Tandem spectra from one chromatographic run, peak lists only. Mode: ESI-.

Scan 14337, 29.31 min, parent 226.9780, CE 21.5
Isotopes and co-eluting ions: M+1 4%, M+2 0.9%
112.9841 <1.00>
68.9942 <0.07>
69.8462 <0.02>

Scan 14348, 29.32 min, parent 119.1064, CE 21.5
70.8806 <1.00>
70.8764 <0.84>
61.9866 <0.75>
100.9243 <0.72>

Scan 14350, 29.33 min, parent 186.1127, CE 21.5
186.1125 <1.00>
125.0959 <0.70>
158.8919 <0.22>
142.8965 <0.14>
115.9185 <0.08>
142.0944 <0.08>
101.8758 <0.06>
62.9962 <0.06>

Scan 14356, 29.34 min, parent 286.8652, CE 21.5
254.8751 <1.00>
160.8879 <0.10>
286.8640 <0.05>
112.9839 <0.05>
150.8876 <0.03>
203.9735 <0.02>

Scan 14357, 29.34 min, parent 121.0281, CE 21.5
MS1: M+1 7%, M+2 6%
121.0280 <1.00>
70.1549 <0.24>
70.1508 <0.05>
94.0283 <0.03>
77.2436 <0.02>
103.4990 <0.02>
50.8336 <0.02>
97.1955 <0.02>

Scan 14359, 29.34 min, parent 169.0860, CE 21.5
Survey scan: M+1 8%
125.0957 <1.00>
169.0860 <0.38>
125.0595 <0.10>
134.8637 <0.07>
132.8664 <0.07>
91.0235 <0.04>

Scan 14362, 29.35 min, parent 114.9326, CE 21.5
114.9326 <1.00>
68.9941 <0.70>
99.9243 <0.23>
97.9294 <0.05>
86.9048 <0.05>

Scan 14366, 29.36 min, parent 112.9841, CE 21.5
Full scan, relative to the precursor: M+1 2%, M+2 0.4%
68.9942 <1.00>
112.9841 <0.10>
59.0487 <0.02>

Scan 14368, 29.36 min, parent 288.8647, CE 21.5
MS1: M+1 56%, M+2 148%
256.8748 <1.00>
162.8875 <0.10>
288.8653 <0.04>

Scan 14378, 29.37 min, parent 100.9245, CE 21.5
100.9244 <1.00>
68.8995 <0.04>

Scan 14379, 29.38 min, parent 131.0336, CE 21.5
87.0434 <1.00>
131.0337 <0.67>
113.9246 <0.62>
99.9241 <0.50>
79.9268 <0.25>
77.9930 <0.24>
58.9148 <0.20>

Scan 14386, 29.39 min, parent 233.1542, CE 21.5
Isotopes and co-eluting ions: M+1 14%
233.1541 <1.00>
138.9986 <0.23>
112.9838 <0.09>
200.9388 <0.08>
201.9397 <0.05>
188.9416 <0.03>
157.8840 <0.03>
159.8929 <0.02>
201.8798 <0.02>
137.0028 <0.02>

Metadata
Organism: Solanum lycopersicum
Instrument: Thermo Q Exactive Plus Orbitrap
Study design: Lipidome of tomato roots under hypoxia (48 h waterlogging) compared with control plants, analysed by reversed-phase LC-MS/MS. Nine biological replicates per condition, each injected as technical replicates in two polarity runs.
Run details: extract: isopropanol/chloroform/methanol lipid extraction; method: C30 reversed phase, negative mode; strain: Moneymaker; material: roots; treatment: hypoxia (48 h waterlogging)
Project: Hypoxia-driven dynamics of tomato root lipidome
